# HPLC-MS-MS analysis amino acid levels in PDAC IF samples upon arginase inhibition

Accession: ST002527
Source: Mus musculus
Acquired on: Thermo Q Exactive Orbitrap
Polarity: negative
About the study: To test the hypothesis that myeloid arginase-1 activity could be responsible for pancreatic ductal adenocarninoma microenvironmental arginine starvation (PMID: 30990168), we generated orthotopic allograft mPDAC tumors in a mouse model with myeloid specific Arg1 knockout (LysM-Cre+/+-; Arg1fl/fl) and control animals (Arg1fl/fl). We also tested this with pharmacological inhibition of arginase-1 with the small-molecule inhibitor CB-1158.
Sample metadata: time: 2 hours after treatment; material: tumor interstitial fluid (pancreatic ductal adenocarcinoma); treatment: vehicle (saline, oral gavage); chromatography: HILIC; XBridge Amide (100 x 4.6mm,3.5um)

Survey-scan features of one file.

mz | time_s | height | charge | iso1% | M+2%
361.2604 | 208 | 6.5e5 | 1 | 17 | -
413.1976 | 208 | 5.4e5 | - | - | -
223.0287 | 208 | 5.3e5 | - | - | -
307.1588 | 208 | 4.4e5 | - | - | -
357.2810 | 208 | 4.0e5 | - | - | -
363.3277 | 208 | 4.0e5 | - | - | -
355.2648 | 208 | 3.8e5 | - | - | -
240.0591 | 208 | 3.7e5 | - | - | -
335.2960 | 208 | 3.6e5 | - | - | -
109.0294 | 208 | 2.9e5 | - | - | -
126.9051 | 208 | 2.8e5 | - | - | -
333.2802 | 208 | 2.6e5 | - | - | -
335.1433 | 208 | 2.2e5 | - | - | -
365.1335 | 208 | 2.0e5 | - | - | -
356.2676 | 208 | 1.9e5 | - | - | -
297.2801 | 208 | 1.8e5 | - | - | -
389.4971 | 208 | 1.7e5 | - | - | -
281.1428 | 208 | 1.6e5 | - | - | -
339.3267 | 208 | 1.3e5 | - | - | -
248.9734 | 208 | 1.3e5 | - | - | -
61.0204 | 208 | 1.0e5 | - | - | -
179.0563 | 208 | 9.1e4 | - | - | -
158.9112 | 208 | 9.0e4 | - | - | -
456.2036 | 209 | 6.3e5 | - | - | -
241.0569 | 209 | 3.4e5 | - | - | -
365.2671 | 209 | 2.7e5 | - | - | -
414.2859 | 209 | 2.6e5 | - | - | -
92.9281 | 209 | 1.8e5 | - | - | -
220.0836 | 209 | 1.7e5 | - | - | -
189.9857 | 209 | 1.2e5 | - | - | -
187.0978 | 209 | 9.0e4 | - | - | -
381.2418 | 211 | 6.3e5 | 1 | 23 | -
385.2365 | 211 | 5.5e5 | - | - | -
217.0525 | 211 | 5.0e5 | - | - | -
75.8101 | 211 | 4.0e5 | - | - | -
363.2519 | 211 | 3.9e5 | - | - | -
252.0095 | 211 | 3.4e5 | - | - | -
295.2649 | 211 | 3.3e5 | - | - | -
165.0194 | 211 | 2.9e5 | - | - | -
351.1182 | 211 | 2.7e5 | - | - | -
